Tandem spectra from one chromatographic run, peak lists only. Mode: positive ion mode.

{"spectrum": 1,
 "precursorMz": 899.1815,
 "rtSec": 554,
 "masses": [115.112, 117.090, 137.108, 157.099, 173.150, 186.121, 234.179, 730.686, 737.508, 812.597, 813.602, 814.573, 815.075, 815.571, 816.067, 820.074, 894.988, 896.675, 896.809, 896.991, 897.184, 897.323],
 "heights": [17, 15, 10, 8, 15, 14, 11, 8, 8, 8, 14, 100, 96, 45, 41, 10, 16, 69, 12, 20, 35, 14]}

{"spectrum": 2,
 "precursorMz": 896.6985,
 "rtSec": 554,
 "masses": [115.111, 117.092, 173.154, 175.131, 233.172, 251.179, 447.296, 575.506, 577.511, 811.126, 812.096, 812.601, 813.094, 813.594, 814.571, 815.073, 815.381, 815.572, 816.078, 816.578, 893.615, 894.992],
 "heights": [11, 15, 23, 10, 13, 8, 9, 8, 13, 8, 37, 41, 32, 11, 100, 76, 9, 58, 22, 9, 8, 15]}

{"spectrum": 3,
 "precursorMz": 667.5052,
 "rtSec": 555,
 "masses": [108.087, 117.091, 159.139, 173.151, 273.188, 291.740, 301.216, 323.915, 328.270, 333.194, 359.255, 402.943, 419.651, 656.003, 656.499, 657.000, 657.498, 663.834, 664.510, 665.012, 665.091, 665.516],
 "heights": [6, 9, 7, 15, 6, 6, 6, 6, 14, 6, 6, 6, 7, 23, 10, 9, 6, 10, 77, 100, 6, 46]}

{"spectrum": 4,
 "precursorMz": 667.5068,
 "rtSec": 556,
 "masses": [115.111, 116.112, 117.090, 173.152, 175.131, 231.193, 233.175, 269.718, 487.329, 505.334, 656.006, 656.501, 657.500, 658.473, 659.471, 660.884, 663.827, 664.163, 664.511, 665.012, 665.143, 665.512],
 "heights": [8, 5, 12, 17, 7, 6, 8, 10, 4, 6, 13, 15, 7, 5, 5, 4, 5, 7, 100, 90, 6, 38]}

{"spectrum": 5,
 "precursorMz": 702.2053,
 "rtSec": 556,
 "masses": [115.114, 117.090, 173.154, 175.132, 231.193, 233.175, 249.205, 269.720, 309.278, 694.849, 695.196, 695.525, 695.858, 696.022, 696.519, 696.843, 697.175, 698.164, 698.664, 699.672, 700.534, 700.644],
 "heights": [8, 15, 24, 13, 8, 11, 6, 9, 10, 14, 15, 13, 11, 8, 8, 8, 7, 7, 14, 8, 100, 11]}

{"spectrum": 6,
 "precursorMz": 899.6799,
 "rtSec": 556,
 "masses": [115.111, 173.153, 467.300, 505.335, 583.387, 814.574, 815.070, 815.573, 816.079, 816.578, 817.088, 820.569, 822.569, 823.039, 888.165, 891.981, 896.322, 896.671, 896.981, 897.175, 897.313, 897.684],
 "heights": [8, 13, 11, 7, 6, 70, 100, 35, 31, 7, 6, 8, 9, 6, 6, 6, 9, 60, 17, 65, 13, 40]}

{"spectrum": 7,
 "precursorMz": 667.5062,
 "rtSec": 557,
 "masses": [117.090, 173.153, 175.131, 231.196, 269.720, 327.760, 427.321, 650.656, 655.994, 656.493, 656.997, 658.969, 659.477, 660.124, 663.506, 663.818, 664.157, 664.511, 664.834, 665.011, 665.229, 665.511],
 "heights": [7, 14, 4, 11, 7, 6, 5, 5, 20, 9, 5, 8, 6, 4, 7, 5, 4, 100, 9, 80, 5, 44]}

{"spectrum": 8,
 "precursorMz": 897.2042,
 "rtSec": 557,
 "masses": [115.112, 117.090, 173.153, 224.172, 231.196, 233.174, 429.285, 812.090, 812.597, 813.092, 813.605, 814.569, 815.071, 815.574, 816.074, 822.568, 894.586, 894.659, 894.674, 895.001, 895.332, 895.669],
 "heights": [11, 12, 23, 9, 9, 15, 10, 48, 32, 35, 13, 93, 100, 28, 27, 9, 11, 9, 13, 19, 21, 18]}

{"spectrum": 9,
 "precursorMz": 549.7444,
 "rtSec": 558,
 "masses": [115.111, 173.154, 185.135, 214.153, 231.195, 233.172, 243.174, 272.194, 301.220, 330.241, 405.312, 541.731, 542.064, 542.401, 543.380, 543.719, 544.055, 544.377, 547.407, 547.737, 548.075],
 "heights": [30, 66, 20, 38, 36, 28, 26, 38, 20, 20, 23, 73, 54, 34, 35, 26, 18, 20, 100, 51, 67]}

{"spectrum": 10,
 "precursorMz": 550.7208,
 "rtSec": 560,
 "masses": [173.153, 185.135, 214.151, 233.173, 272.194, 301.217, 330.244, 427.300, 429.275, 487.328, 541.721, 542.065, 542.401, 542.735, 543.381, 543.717, 544.053, 545.375, 547.407, 547.740, 548.072, 549.055],
 "heights": [19, 17, 56, 26, 24, 27, 17, 19, 15, 16, 19, 23, 20, 15, 40, 49, 17, 17, 28, 39, 52, 100]}

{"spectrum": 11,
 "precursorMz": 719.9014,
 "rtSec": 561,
 "masses": [115.114, 117.091, 173.152, 175.136, 231.194, 233.177, 283.259, 298.741, 579.365, 705.492, 714.537, 714.545, 714.865, 715.205, 716.192, 716.520, 716.656, 716.859, 717.009, 717.654, 717.826, 718.100],
 "heights": [12, 25, 50, 14, 25, 18, 12, 16, 16, 19, 43, 21, 16, 14, 22, 12, 100, 23, 13, 78, 12, 15]}

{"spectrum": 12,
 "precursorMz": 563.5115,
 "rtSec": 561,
 "masses": [103.016, 112.963, 141.112, 160.142, 233.225, 255.229, 279.224, 307.263, 328.917, 342.972, 365.202, 378.181, 425.323, 465.184, 481.207, 548.510, 561.438],
 "heights": [71, 61, 71, 81, 64, 100, 61, 64, 52, 71, 97, 64, 61, 81, 87, 61, 48]}

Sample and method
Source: Homo sapiens
MS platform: maXis
Material: skin swab
Project: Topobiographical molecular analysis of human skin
